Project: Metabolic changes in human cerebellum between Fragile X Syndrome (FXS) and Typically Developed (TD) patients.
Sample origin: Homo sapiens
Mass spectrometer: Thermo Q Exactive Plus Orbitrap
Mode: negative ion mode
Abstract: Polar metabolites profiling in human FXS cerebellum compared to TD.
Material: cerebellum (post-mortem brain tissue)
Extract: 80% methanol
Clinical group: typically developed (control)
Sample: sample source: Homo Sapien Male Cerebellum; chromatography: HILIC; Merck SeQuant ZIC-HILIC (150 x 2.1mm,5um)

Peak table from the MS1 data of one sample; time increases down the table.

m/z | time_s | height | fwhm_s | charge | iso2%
163.062 | 106 | 1.3e5 | 6 | - | -
105.045 | 106 | 1.3e5 | 6 | - | -
82.028 | 106 | 1.3e5 | 7 | - | -
186.078 | 106 | 1.2e5 | 6 | - | -
130.040 | 106 | 1.2e5 | 6 | - | -
92.024 | 106 | 1.1e5 | 12 | - | -
118.040 | 106 | 1.1e5 | 6 | - | -
159.067 | 106 | 1.0e5 | 6 | - | -
121.051 | 106 | 9.2e4 | 6 | - | -
107.024 | 106 | 8.6e4 | 6 | - | -
133.051 | 106 | 8.6e4 | 6 | - | -
147.067 | 106 | 8.5e4 | 6 | - | -
175.062 | 106 | 8.3e4 | 6 | - | -
162.066 | 106 | 7.7e4 | 6 | - | -
198.078 | 106 | 7.6e4 | 6 | - | -
177.077 | 106 | 7.2e4 | 6 | - | -
110.035 | 106 | 6.4e4 | 6 | - | -
173.046 | 106 | 6.1e4 | 4 | - | -
189.077 | 106 | 6.1e4 | 6 | - | -
93.008 | 106 | 5.9e4 | 4 | - | -
187.062 | 106 | 5.8e4 | 6 | - | -
144.056 | 106 | 5.8e4 | 6 | - | -
146.071 | 106 | 5.7e4 | 6 | - | -
149.046 | 106 | 5.7e4 | 6 | - | -
146.035 | 106 | 5.6e4 | 6 | - | -
172.062 | 106 | 4.7e4 | 6 | - | -
108.019 | 106 | 4.3e4 | 6 | - | -
161.082 | 106 | 3.9e4 | 6 | - | -
225.089 | 106 | 3.7e4 | 5 | - | -
216.089 | 106 | 3.7e4 | 6 | - | -
110.024 | 106 | 3.4e4 | 81 | - | -
150.030 | 106 | 3.3e4 | 4 | - | -
164.082 | 106 | 3.1e4 | 6 | - | -
94.029 | 106 | 3.0e4 | 15 | - | -
122.024 | 106 | 2.6e4 | 29 | - | -
199.097 | 106 | 2.5e4 | 40 | - | -
888.625 | 109 | 7.5e4 | 10 | - | -
904.620 | 111 | 3.7e4 | 10 | 1 | -
806.548 | 111 | 3.5e4 | 10 | 1 | -
72.008 | 111 | 2.7e4 | 28 | - | -
834.531 | 112 | 1.6e5 | 10 | - | -
131.035 | 112 | 9.3e4 | 7 | - | -
485.283 | 112 | 5.8e4 | 7 | 1 | -
889.630 | 112 | 4.2e4 | 9 | - | -
309.174 | 112 | 3.4e4 | 9 | - | -
857.521 | 112 | 3.3e4 | 9 | - | -
906.636 | 112 | 3.1e4 | 15 | - | -
883.535 | 112 | 2.7e4 | 6 | 1 | -
139.050 | 112 | 2.5e4 | 10 | - | -
416.761 | 112 | 4.2e4 | 9 | 2 | -
133.991 | 114 | 2.3e5 | 6 | - | -
91.021 | 114 | 2.1e5 | 37 | - | -
885.552 | 114 | 1.6e5 | 10 | 1 | 20
835.535 | 114 | 1.5e5 | 10 | 1 | 16
786.531 | 114 | 1.3e5 | 9 | 1 | -
393.769 | 114 | 6.9e4 | 9 | 2 | -
760.515 | 114 | 6.8e4 | 10 | - | -
392.761 | 114 | 3.7e4 | 10 | 2 | -
858.524 | 114 | 3.2e4 | 6 | - | -
810.529 | 114 | 3.2e4 | 9 | - | -
166.040 | 114 | 3.0e4 | 7 | - | -
746.514 | 114 | 2.8e4 | 9 | - | -
788.546 | 115 | 2.2e5 | 12 | 1 | -
313.079 | 115 | 1.1e5 | 12 | 1 | 16
279.233 | 115 | 4.4e4 | 12 | - | -
249.149 | 115 | 4.1e4 | 15 | 1 | -
209.001 | 115 | 3.1e4 | 9 | - | -
309.153 | 115 | 3.2e4 | 16 | 1 | -
121.028 | 117 | 1.9e5 | 9 | - | -
297.244 | 117 | 5.6e4 | 16 | 1 | -
748.529 | 117 | 3.8e4 | 12 | 1 | -
726.546 | 117 | 3.3e4 | 12 | 1 | -
275.169 | 117 | 3.1e4 | 7 | - | -
295.137 | 117 | 3.1e4 | 8 | - | -
301.217 | 117 | 3.1e4 | 7 | - | -
761.518 | 117 | 2.9e4 | 10 | - | -
235.062 | 117 | 4.8e4 | 9 | 2 | -
269.131 | 117 | 3.7e4 | 7 | - | -
437.241 | 118 | 1.9e5 | 9 | - | -
252.073 | 118 | 1.2e5 | 7 | 1 | -
790.542 | 118 | 7.1e4 | 13 | 1 | -
774.545 | 118 | 5.7e4 | 12 | - | -
280.622 | 118 | 3.5e4 | 9 | 2 | -
700.530 | 118 | 2.9e4 | 10 | - | -
492.181 | 118 | 7.6e4 | 9 | 1 | -
225.186 | 118 | 2.9e4 | 9 | - | -
239.060 | 119 | 2.0e5 | 15 | - | -
223.028 | 119 | 5.8e4 | 18 | - | -
766.541 | 119 | 3.7e4 | 13 | - | -
750.545 | 119 | 3.5e4 | 12 | - | -
240.059 | 119 | 2.8e4 | 13 | - | -
271.228 | 119 | 2.5e4 | 15 | - | -
139.006 | 119 | 2.5e4 | 60 | - | -
248.080 | 120 | 4.8e4 | 8 | 2 | -
438.244 | 120 | 4.7e4 | 9 | - | -
436.246 | 120 | 3.3e4 | 7 | - | -
321.074 | 120 | 3.0e4 | 7 | - | -
299.259 | 120 | 2.4e4 | 15 | - | -
293.177 | 121 | 1.4e5 | 15 | 1 | -
820.573 | 121 | 1.2e5 | 13 | 1 | 16
146.035 | 121 | 6.1e4 | 12 | - | -
794.557 | 121 | 5.9e4 | 10 | 1 | -
213.089 | 121 | 5.5e4 | 10 | - | -
202.073 | 121 | 5.3e4 | 10 | - | -
160.051 | 121 | 4.5e4 | 10 | - | -
108.055 | 121 | 4.0e4 | 7 | - | -
239.129 | 121 | 3.7e4 | 12 | - | -
238.078 | 121 | 3.6e4 | 6 | - | -
230.104 | 121 | 3.2e4 | 6 | - | -
99.007 | 121 | 2.9e4 | 9 | - | -
239.105 | 121 | 2.8e4 | 15 | - | -
775.550 | 121 | 2.7e4 | 12 | - | -
197.154 | 121 | 2.6e4 | 10 | - | -
255.100 | 121 | 2.5e4 | 9 | - | -
241.181 | 121 | 1.3e5 | 7 | 1 | -
301.166 | 121 | 9.9e4 | 10 | - | -
568.269 | 122 | 4.2e4 | 9 | - | -
108.019 | 122 | 4.2e4 | 12 | - | -
227.165 | 122 | 3.0e4 | 11 | - | -
244.137 | 122 | 2.5e4 | 6 | - | -
269.140 | 123 | 1.1e5 | 7 | 1 | -
524.300 | 124 | 8.5e4 | 9 | - | -
483.319 | 124 | 6.7e4 | 7 | - | -
791.594 | 124 | 4.6e4 | 22 | 1 | -
183.138 | 124 | 3.5e4 | 28 | - | -
183.102 | 124 | 3.1e4 | 16 | - | -
299.027 | 124 | 2.9e4 | 11 | - | -
255.631 | 124 | 2.8e4 | 9 | 2 | -
195.138 | 124 | 2.7e4 | 12 | - | -
207.139 | 124 | 2.6e4 | 23 | - | -
211.134 | 125 | 2.0e5 | 9 | 1 | -
131.035 | 125 | 1.6e5 | 10 | - | -
148.051 | 125 | 1.4e5 | 19 | - | -
243.196 | 125 | 1.2e5 | 7 | 1 | -
172.062 | 125 | 6.1e4 | 10 | - | -
213.149 | 125 | 5.8e4 | 15 | - | -
172.142 | 125 | 5.3e4 | 13 | - | -
210.078 | 125 | 5.2e4 | 12 | - | -
149.046 | 125 | 4.8e4 | 16 | - | -
169.122 | 125 | 4.8e4 | 26 | - | -
93.008 | 125 | 4.1e4 | 12 | - | -
134.071 | 125 | 4.0e4 | 16 | - | -
190.073 | 125 | 3.7e4 | 16 | - | -
191.093 | 125 | 2.8e4 | 16 | - | -
108.038 | 125 | 2.8e4 | 7 | - | -
119.060 | 125 | 2.7e4 | 6 | - | -
119.024 | 125 | 2.7e4 | 10 | - | -
166.061 | 125 | 2.6e4 | 12 | - | -
241.084 | 125 | 2.4e4 | 9 | - | -
599.321 | 126 | 1.9e5 | 10 | 1 | -
522.284 | 126 | 7.0e4 | 10 | 1 | -
525.303 | 126 | 2.4e4 | 10 | 1 | -
209.154 | 127 | 1.5e5 | 9 | 1 | -
188.111 | 127 | 1.1e5 | 7 | - | -
173.046 | 127 | 4.6e4 | 18 | - | -
169.086 | 127 | 3.3e4 | 9 | - | -
619.290 | 127 | 2.6e4 | 11 | 1 | -
82.953 | 127 | 2.5e4 | 37 | - | -
121.028 | 128 | 2.1e5 | 10 | - | -
480.310 | 128 | 9.8e4 | 9 | 1 | -
516.156 | 128 | 4.8e4 | 9 | 1 | -
464.315 | 128 | 4.1e4 | 11 | - | -
187.133 | 128 | 3.1e4 | 15 | - | -
245.049 | 128 | 2.7e4 | 6 | - | -
496.269 | 128 | 2.6e4 | 9 | 1 | -
571.290 | 129 | 6.6e4 | 9 | 1 | -
584.358 | 129 | 3.5e4 | 10 | 1 | -
478.295 | 129 | 2.6e4 | 11 | 1 | -
220.101 | 130 | 1.6e5 | 6 | 1 | -
166.040 | 130 | 3.4e4 | 7 | - | -
177.091 | 130 | 2.9e4 | 13 | - | -
498.290 | 130 | 3.7e4 | 9 | 1 | -
436.284 | 130 | 3.0e4 | 11 | - | -
199.133 | 131 | 5.5e4 | 31 | - | -
452.279 | 131 | 4.6e4 | 9 | 1 | -
202.090 | 131 | 4.5e4 | 6 | - | -
221.082 | 131 | 3.3e4 | 6 | - | -
195.905 | 131 | 2.5e4 | 16 | - | -
556.326 | 133 | 1.5e5 | 10 | 1 | 8
131.035 | 133 | 6.6e4 | 6 | - | -
155.070 | 133 | 6.1e4 | 15 | - | -
227.129 | 133 | 3.3e4 | 15 | - | -
201.113 | 133 | 2.9e4 | 19 | - | -
369.228 | 133 | 2.8e4 | 12 | 1 | -
99.044 | 134 | 3.2e4 | 29 | - | -
409.236 | 134 | 3.0e4 | 10 | 1 | -
329.234 | 134 | 2.6e4 | 7 | - | -
193.123 | 134 | 2.6e4 | 7 | - | -
311.140 | 134 | 2.5e4 | 6 | - | -
353.161 | 134 | 4.8e4 | 6 | 1 | -
288.620 | 136 | 5.5e4 | 10 | 2 | -
107.049 | 136 | 4.1e4 | 19 | - | -
163.076 | 136 | 3.4e4 | 16 | - | -
185.117 | 137 | 5.3e4 | 75 | - | -
785.949 | 137 | 5.2e4 | 18 | 1 | -
224.061 | 137 | 3.1e4 | 10 | - | -
116.071 | 137 | 2.6e4 | 10 | - | -
303.139 | 137 | 3.5e4 | 7 | 1 | -
271.985 | 137 | 2.8e4 | 6 | - | -
134.035 | 139 | 2.3e5 | 13 | - | -
